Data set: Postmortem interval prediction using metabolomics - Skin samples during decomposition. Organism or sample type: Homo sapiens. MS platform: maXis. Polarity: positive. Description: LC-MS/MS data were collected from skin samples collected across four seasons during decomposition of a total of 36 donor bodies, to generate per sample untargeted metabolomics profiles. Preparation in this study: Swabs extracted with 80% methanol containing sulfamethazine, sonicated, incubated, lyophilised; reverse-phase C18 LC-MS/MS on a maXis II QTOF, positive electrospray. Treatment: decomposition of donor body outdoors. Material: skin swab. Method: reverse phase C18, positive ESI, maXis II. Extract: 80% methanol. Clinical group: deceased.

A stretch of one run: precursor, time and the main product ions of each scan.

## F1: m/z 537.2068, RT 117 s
Strong [> 20 %]	337.109
Weak [≤ 20 %]	86.068	223.098	225.112	325.128	337.027	337.040	338.107	365.132	517.192

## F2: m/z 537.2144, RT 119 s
Strong [> 20 %]	337.106
Weak [≤ 20 %]	225.112	337.028	338.022	338.057	338.107	339.105	365.125	367.151	490.248

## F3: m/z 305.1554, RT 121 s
Strong [> 20 %]	305.160
Weak [≤ 20 %]	304.664	305.266

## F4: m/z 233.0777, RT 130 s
Strong [> 20 %]	233.075
Weak [≤ 20 %]	121.056	151.072	157.063	163.070	216.158	217.107

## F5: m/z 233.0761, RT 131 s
Strong [> 20 %]	233.073
Weak [≤ 20 %]	105.033	182.112	186.145	205.084	215.133

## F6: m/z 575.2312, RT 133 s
Strong [> 20 %]	337.049	337.105	365.139
Weak [≤ 20 %]	233.079	261.093	262.161	263.080	366.140	366.176	475.093

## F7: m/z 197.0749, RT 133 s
Strong [> 20 %]	110.039	125.042	137.092	151.045	151.834	152.037	179.059	181.064
Weak [≤ 20 %]	150.134	181.092

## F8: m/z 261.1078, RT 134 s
Strong [> 20 %]	120.073	175.069	177.181	224.116	226.087	226.147	226.186	242.123

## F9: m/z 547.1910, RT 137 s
Strong [> 20 %]	337.109	338.101
Weak [≤ 20 %]	233.081	252.128	255.076	266.078	275.067	337.016	337.051	338.054

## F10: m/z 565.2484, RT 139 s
Strong [> 20 %]	251.126
Weak [≤ 20 %]	168.077	171.143	251.062	253.141	255.111	283.123	310.126	337.065	563.159

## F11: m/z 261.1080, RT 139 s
Strong [> 20 %]	261.106
Weak [≤ 20 %]	95.049	100.046	139.080	167.102	187.098	200.067	225.119	242.155	245.139

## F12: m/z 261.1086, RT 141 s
Strong [> 20 %]	261.111
Weak [≤ 20 %]	116.066	123.065	244.119

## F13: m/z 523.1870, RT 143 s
Strong [> 20 %]	167.053	199.090	261.048	281.085	312.138	337.080	337.107	338.111	345.182	451.076

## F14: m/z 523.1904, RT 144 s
Strong [> 20 %]	337.107	338.106
Weak [≤ 20 %]	209.072	255.032	265.112	276.159	337.017	338.033	339.064	339.106

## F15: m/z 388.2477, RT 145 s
Strong [> 20 %]	165.086	187.080	207.133	207.153	371.185	371.226	372.234
Weak [≤ 20 %]	95.079	182.998	265.103

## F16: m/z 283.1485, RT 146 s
Strong [> 20 %]	168.088	172.038	172.055	179.056	239.083	246.211	248.975	265.144	265.249	281.142

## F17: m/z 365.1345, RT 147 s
Strong [> 20 %]	169.086	181.044	185.094	208.056	219.104	233.083	281.229	337.194	347.073	347.213

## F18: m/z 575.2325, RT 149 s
Strong [> 20 %]	163.077	181.049	261.088	261.109	337.107	338.111	365.103	365.133	366.135	429.164

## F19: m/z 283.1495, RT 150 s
Strong [> 20 %]	266.146	283.152
Weak [≤ 20 %]	149.094	189.068	207.066	213.133	235.068	247.146	265.128	281.120

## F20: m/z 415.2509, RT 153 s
Strong [> 20 %]	89.057	133.083	177.108	309.178	415.249
Weak [≤ 20 %]	239.083	319.131	327.203	371.194	413.079

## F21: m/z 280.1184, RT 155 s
Strong [> 20 %]	110.027	111.026	200.022	251.143
Weak [≤ 20 %]	92.015	183.010	193.088	245.095	251.084	277.792

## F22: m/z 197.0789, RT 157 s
Strong [> 20 %]	197.076
Weak [≤ 20 %]	160.986	180.082

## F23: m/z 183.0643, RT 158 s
Strong [> 20 %]	95.047	123.043	155.072
Weak [≤ 20 %]	140.049	154.101	155.045	156.075

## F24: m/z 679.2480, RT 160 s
Strong [> 20 %]	337.103	365.135
Weak [≤ 20 %]	338.103	362.106	365.032	366.141	367.130	367.172

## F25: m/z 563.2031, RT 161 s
Strong [> 20 %]	163.113	167.077	203.048	204.071	249.095	282.115	283.107	336.021	337.101	423.151

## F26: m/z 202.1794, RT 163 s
Strong [> 20 %]	143.105	202.176
Weak [≤ 20 %]	143.081	144.110	145.082	181.029	184.135	185.049	188.080

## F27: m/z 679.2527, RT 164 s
Strong [> 20 %]	337.105	365.134	366.143
Weak [≤ 20 %]	183.070	267.177	337.032	338.116	364.967	367.139	367.209

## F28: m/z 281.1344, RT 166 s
Strong [> 20 %]	95.080	99.043	107.041	107.085	138.018	138.131	151.048	165.094	221.086	265.153

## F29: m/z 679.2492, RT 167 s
Strong [> 20 %]	337.101	365.133	366.131
Weak [≤ 20 %]	338.101	341.098	345.105	367.132	367.173	369.160	383.217

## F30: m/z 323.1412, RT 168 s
Strong [> 20 %]	140.049	220.118	221.075	228.059	235.088	242.047	245.075	305.109	321.092	321.144

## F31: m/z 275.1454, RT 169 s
Strong [> 20 %]	97.097	125.090	166.121	189.090	189.119	210.132	241.143	257.068	257.143	257.211

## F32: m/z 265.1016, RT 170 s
Strong [> 20 %]	249.111	265.103
Weak [≤ 20 %]	93.040	99.041	131.092	133.050	158.062	159.078	189.130	234.096

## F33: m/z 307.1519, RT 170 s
Strong [> 20 %]	131.053	181.044	265.068	289.136	307.152
Weak [≤ 20 %]	119.077	290.180	291.210	305.216	305.264

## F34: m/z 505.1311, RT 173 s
Strong [> 20 %]	177.167	213.183	469.231	505.124
Weak [≤ 20 %]	195.177	225.160	265.151	267.159	281.131	295.120

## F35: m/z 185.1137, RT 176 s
Strong [> 20 %]	185.113
Weak [≤ 20 %]	129.855	167.029

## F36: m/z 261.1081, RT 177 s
Strong [> 20 %]	121.026	121.101	162.099	210.150	227.114	227.165	243.087	244.128	245.123
Weak [≤ 20 %]	183.134

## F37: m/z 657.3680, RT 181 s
Strong [> 20 %]	338.110	657.377
Weak [≤ 20 %]	149.091	173.046	175.108	181.051	341.145	363.084	613.328	654.218

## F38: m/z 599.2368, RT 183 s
Strong [> 20 %]	173.056	180.086	181.050	257.147	265.116	269.113	343.100
Weak [≤ 20 %]	182.055	205.046	235.092

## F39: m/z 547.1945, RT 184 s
Strong [> 20 %]	233.083	337.107
Weak [≤ 20 %]	181.053	221.105	265.111	307.147	335.145	337.051	338.108	545.196

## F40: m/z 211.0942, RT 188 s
Strong [> 20 %]	105.034	149.062	211.093
Weak [≤ 20 %]	125.041	150.063	175.095	178.035	192.084	193.117	195.106

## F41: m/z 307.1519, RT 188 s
Strong [> 20 %]	307.149
Weak [≤ 20 %]	99.051	107.047	155.098	167.107	187.001	266.139	289.151	289.179	305.144

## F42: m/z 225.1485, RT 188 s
Strong [> 20 %]	99.040	207.099	207.136
Weak [≤ 20 %]	107.047	138.079	144.983	166.120	167.114	185.080	208.140

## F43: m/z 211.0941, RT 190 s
Strong [> 20 %]	96.049	105.033	108.082	135.115	149.058	150.064	164.122	175.150
Weak [≤ 20 %]	148.124	192.166

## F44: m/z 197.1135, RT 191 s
Strong [> 20 %]	197.115
Weak [≤ 20 %]	103.942	137.091	140.049	179.069

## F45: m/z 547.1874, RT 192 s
Strong [> 20 %]	337.101	338.108
Weak [≤ 20 %]	133.089	181.056	231.099	233.070	291.151	293.097	336.195	339.097

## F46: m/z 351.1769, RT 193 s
Strong [> 20 %]	165.093	171.054	181.140	183.024	195.098	289.158	335.140	349.126	349.150	349.205

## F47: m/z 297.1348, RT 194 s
Strong [> 20 %]	138.101	159.122	192.125	239.240	261.151	262.150	263.086	263.225	295.116	297.135

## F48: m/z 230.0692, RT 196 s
Strong [> 20 %]	105.032	149.063	150.061	197.003	207.052	212.098	215.018	230.067
Weak [≤ 20 %]	106.032	151.069

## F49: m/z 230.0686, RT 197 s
Strong [> 20 %]	105.034	150.064	160.987	163.021	197.013	207.049	212.096	215.020	230.068
Weak [≤ 20 %]	225.067

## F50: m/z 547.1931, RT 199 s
Strong [> 20 %]	337.104	338.107
Weak [≤ 20 %]	233.041	233.078	234.084

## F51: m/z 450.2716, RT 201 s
Strong [> 20 %]	87.039	89.062	159.083	162.133	177.105	207.096	227.088	251.157	434.244	448.247

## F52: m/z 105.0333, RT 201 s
Strong [> 20 %]	104.109	105.034
Weak [≤ 20 %]	105.007

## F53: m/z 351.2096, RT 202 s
Strong [> 20 %]	351.214
Weak [≤ 20 %]	89.007	201.082	210.084	231.171	235.077	251.170	277.107	333.172	349.183

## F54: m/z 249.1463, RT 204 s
Strong [> 20 %]	249.144
Weak [≤ 20 %]	123.084	141.065	143.091	163.114	174.099	193.085	194.085	229.138

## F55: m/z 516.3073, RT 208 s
Strong [> 20 %]	133.087	155.079	177.111	221.124	221.148	233.081	239.146	327.195	353.174	513.221

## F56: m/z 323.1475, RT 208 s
Strong [> 20 %]	321.174	323.146
Weak [≤ 20 %]	91.057	99.079	222.104	223.089	231.121	263.065	304.134	306.138

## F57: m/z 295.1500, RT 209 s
Strong [> 20 %]	121.092	177.119	215.016	219.052	237.115	241.201	254.120	293.210	295.153
Weak [≤ 20 %]	231.041

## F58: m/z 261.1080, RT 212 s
Strong [> 20 %]	163.101	175.075	176.098	183.123	201.115	203.039	225.146	242.172	243.157	245.158

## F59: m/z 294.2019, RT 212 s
Strong [> 20 %]	121.088	133.099	135.086	154.121	195.063	219.132	234.174	267.044	275.207	276.115

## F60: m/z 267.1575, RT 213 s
Strong [> 20 %]	110.115	126.099	137.066	206.207	225.075	230.105	245.049	248.258	249.129	256.059

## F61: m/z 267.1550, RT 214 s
Strong [> 20 %]	267.157
Weak [≤ 20 %]	93.030	123.043	125.103	151.146	159.040	177.090	249.132	251.089	263.106

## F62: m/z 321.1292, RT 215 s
Strong [> 20 %]	319.173	321.131
Weak [≤ 20 %]	165.075	173.074	225.123	240.144	261.066	267.050	269.154	304.122

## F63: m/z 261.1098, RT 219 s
Strong [> 20 %]	261.106
Weak [≤ 20 %]	123.066	161.130	189.115	223.092	225.149	227.123	227.159	245.127	259.088

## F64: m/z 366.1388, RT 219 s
Strong [> 20 %]	366.136
Weak [≤ 20 %]	99.045	121.836	181.100	185.126	290.203	293.210	297.133	349.200	364.183

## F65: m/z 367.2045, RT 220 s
Strong [> 20 %]	365.134
Weak [≤ 20 %]	149.061	175.132	233.125	292.092	349.199	365.195	365.225	367.203

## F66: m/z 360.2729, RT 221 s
Strong [> 20 %]	163.072	174.148	246.171	360.271
Weak [≤ 20 %]	100.031	173.123	289.151	343.123	344.133	358.258

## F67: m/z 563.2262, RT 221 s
Strong [> 20 %]	249.096	337.107
Weak [≤ 20 %]	165.093	249.141	250.113	338.086	338.111	339.115	350.193	527.269

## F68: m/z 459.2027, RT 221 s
Strong [> 20 %]	94.035	173.077	211.044	233.077	234.086	249.095	249.114	285.077
Weak [≤ 20 %]	295.225	421.269

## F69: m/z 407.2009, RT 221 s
Strong [> 20 %]	405.184	407.204
Weak [≤ 20 %]	125.097	181.132	184.897	205.039	251.126	347.186	391.242	405.239

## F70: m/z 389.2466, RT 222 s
Strong [> 20 %]	389.248
Weak [≤ 20 %]	227.112	227.128	248.075	320.095	337.097	369.111	369.134	373.185	387.139

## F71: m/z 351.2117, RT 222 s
Strong [> 20 %]	349.192	351.213
Weak [≤ 20 %]	151.100	205.113	207.128	213.075	253.119	331.168	335.169	349.153

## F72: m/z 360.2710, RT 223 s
Strong [> 20 %]	105.036	163.078	174.146
Weak [≤ 20 %]	133.055	158.109	163.046	195.097	207.087	323.201	341.154

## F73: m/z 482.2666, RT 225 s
Strong [> 20 %]	133.079	155.129	177.115	221.136	245.104	287.055	479.233	480.220	480.266	482.270

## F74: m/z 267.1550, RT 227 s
Strong [> 20 %]	267.153
Weak [≤ 20 %]	97.021	99.047	109.101	121.070	137.049	187.110	223.130	233.143	265.141

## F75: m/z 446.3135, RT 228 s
Strong [> 20 %]	160.099	233.049	233.084	234.081	258.167	332.209	409.273	411.211	429.192	446.313

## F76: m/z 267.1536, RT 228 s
Strong [> 20 %]	128.113	184.029	249.137	267.153
Weak [≤ 20 %]	113.091	227.093	233.121	249.064	249.086	263.072

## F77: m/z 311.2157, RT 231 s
Strong [> 20 %]	211.071	237.087	253.098	253.128	275.182	293.203	295.127	295.192	309.167
Weak [≤ 20 %]	95.085

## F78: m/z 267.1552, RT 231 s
Strong [> 20 %]	123.079	160.088	167.113	184.076	188.122	193.045	193.128	199.056	209.075	249.141

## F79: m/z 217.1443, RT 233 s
Strong [> 20 %]	95.088	153.122	217.146
Weak [≤ 20 %]	135.120	145.092	153.081	163.109	198.075	199.085	215.029

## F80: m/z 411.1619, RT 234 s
Strong [> 20 %]	351.136	411.167
Weak [≤ 20 %]	144.083	149.104	222.119	227.128	233.067	377.152	409.205	409.272

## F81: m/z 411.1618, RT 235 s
Strong [> 20 %]	411.162
Weak [≤ 20 %]	125.060	246.123	254.173	291.124	351.136	396.192	409.159	409.181	409.225

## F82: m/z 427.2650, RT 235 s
Strong [> 20 %]	425.165	425.217
Weak [≤ 20 %]	99.081	135.068	161.095	209.086	253.196	395.195	409.252	421.170

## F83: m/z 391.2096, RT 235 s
Strong [> 20 %]	231.124	245.131	355.214	373.220	374.223	391.208
Weak [≤ 20 %]	157.075	175.094	213.119	373.163

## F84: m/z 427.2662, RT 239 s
Strong [> 20 %]	427.267
Weak [≤ 20 %]	132.049	166.104	199.085	249.160	353.190	409.288	424.241	425.215	425.242

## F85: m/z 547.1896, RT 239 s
Strong [> 20 %]	337.105	338.107
Weak [≤ 20 %]	233.081	237.101	339.116	544.338

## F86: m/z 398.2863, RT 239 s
Strong [> 20 %]	398.290
Weak [≤ 20 %]	112.073	127.117	149.060	213.167	254.178	293.102	379.215	396.156	396.294

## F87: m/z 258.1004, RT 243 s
Strong [> 20 %]	105.032	117.088	163.074	164.077	178.996	197.012	201.158	215.026	239.132	258.103

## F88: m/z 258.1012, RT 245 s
Strong [> 20 %]	105.031	160.989	163.071	164.079	179.003	197.013	197.073	215.008	240.127	240.180

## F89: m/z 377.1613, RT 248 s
Strong [> 20 %]	105.029	125.057	160.996	163.082	165.062	215.026	258.103	277.073	278.067	295.087

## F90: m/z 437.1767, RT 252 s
Strong [> 20 %]	325.208	417.225	435.131	435.234	435.264	437.171
Weak [≤ 20 %]	93.015	147.089	221.143	420.221

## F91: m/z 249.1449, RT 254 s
Strong [> 20 %]	249.142
Weak [≤ 20 %]	95.046	108.991	121.101	173.098	174.075	198.103	209.160	215.013

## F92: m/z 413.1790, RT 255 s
Strong [> 20 %]	149.059	173.063	175.105	193.084	203.090	295.162	307.109	393.231	411.141	411.228

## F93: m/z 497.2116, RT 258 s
Strong [> 20 %]	259.092	261.108
Weak [≤ 20 %]	260.092	262.108	263.118	377.159	437.173	495.204	495.328	497.210

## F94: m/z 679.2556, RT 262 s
Strong [> 20 %]	337.104	365.135	366.132
Weak [≤ 20 %]	338.107	349.202	351.196	363.187	365.061	365.196	658.383

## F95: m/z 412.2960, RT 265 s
Strong [> 20 %]	127.071	152.111	167.072	173.079	226.159	226.183	270.133	292.170	296.222	395.246

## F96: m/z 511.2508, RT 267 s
Strong [> 20 %]	209.153	212.135	233.028	249.119	285.096	301.158	337.074	367.211	509.240	511.247

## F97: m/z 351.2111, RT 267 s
Strong [> 20 %]	351.208
Weak [≤ 20 %]	99.042	161.099	195.005	260.027	291.115	315.212	349.125	349.172	349.203

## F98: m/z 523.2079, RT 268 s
Strong [> 20 %]	463.191	521.338	523.204
Weak [≤ 20 %]	192.062	267.161	269.208	283.124	284.137	403.184	521.133

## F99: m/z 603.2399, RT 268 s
Strong [> 20 %]	261.106	365.136
Weak [≤ 20 %]	227.123	262.111	364.912	366.126	367.120	498.218	601.268	601.350

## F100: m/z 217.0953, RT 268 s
Strong [> 20 %]	105.021	160.986	175.037	183.078	193.086	194.119	197.018	201.087	215.010

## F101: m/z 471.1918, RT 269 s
Strong [> 20 %]	233.083	261.107
Weak [≤ 20 %]	143.103	233.049	261.055	262.106	371.242	451.201	468.276	469.241

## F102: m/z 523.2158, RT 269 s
Strong [> 20 %]	117.070	149.062	150.061	183.117	201.127	261.104	463.177	520.295	521.275	521.308

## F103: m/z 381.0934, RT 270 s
Strong [> 20 %]	173.061	233.078	379.209	381.094
Weak [≤ 20 %]	173.131	240.163	241.159	245.107	332.215	379.171

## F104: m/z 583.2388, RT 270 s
Strong [> 20 %]	201.129	523.204	583.234
Weak [≤ 20 %]	261.147	267.153	337.102	403.173	463.191	464.197	581.357

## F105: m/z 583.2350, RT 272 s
Strong [> 20 %]	523.226	583.240
Weak [≤ 20 %]	201.129	261.113	261.156	267.148	337.098	463.183	581.256	581.332

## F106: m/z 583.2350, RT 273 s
Strong [> 20 %]	463.195	523.203	583.231
Weak [≤ 20 %]	201.117	261.104	267.151	283.127	337.105	523.134	524.234

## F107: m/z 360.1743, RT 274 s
Strong [> 20 %]	163.074	189.112
Weak [≤ 20 %]	95.077	100.049	105.032	143.105	163.028	229.044	323.197	325.182

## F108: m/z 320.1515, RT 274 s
Strong [> 20 %]	232.143	320.155
Weak [≤ 20 %]	105.037	163.094	189.110	197.121	215.008	230.154	231.006	275.167

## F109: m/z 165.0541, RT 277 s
Strong [> 20 %]	106.044	121.012	121.029	142.970	162.990

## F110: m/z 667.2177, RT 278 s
Strong [> 20 %]	337.106	353.099	354.101
Weak [≤ 20 %]	309.209	338.114	353.205	609.261	664.281	664.384	665.353

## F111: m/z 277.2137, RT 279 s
Strong [> 20 %]	175.117	176.122	177.170	178.073	277.212
Weak [≤ 20 %]	173.075	212.161	231.199	237.059	237.184

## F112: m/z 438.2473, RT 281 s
Strong [> 20 %]	102.057	130.068	148.064	246.078	261.127	421.251	435.236	435.265	436.213	436.271

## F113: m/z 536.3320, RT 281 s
Strong [> 20 %]	163.079	218.143	249.148	276.127	337.094	477.284	518.324	534.288	534.342	536.339

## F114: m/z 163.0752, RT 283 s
Strong [> 20 %]	105.032	163.072

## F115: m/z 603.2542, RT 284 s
Strong [> 20 %]	261.105	300.287	365.135
Weak [≤ 20 %]	227.123	262.109	301.289	337.097	365.030	365.075	366.136

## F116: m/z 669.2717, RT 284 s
Strong [> 20 %]	300.285	669.268
Weak [≤ 20 %]	169.094	227.140	369.167	489.218	490.194	549.224	609.239	610.248

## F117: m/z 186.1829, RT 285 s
Strong [> 20 %]	186.182
Weak [≤ 20 %]	153.049	158.145	161.962	167.103	167.145

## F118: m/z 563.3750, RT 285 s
Strong [> 20 %]	261.107	300.280	416.233	561.338	563.368
Weak [≤ 20 %]	163.067	227.130	337.105	353.073	547.284
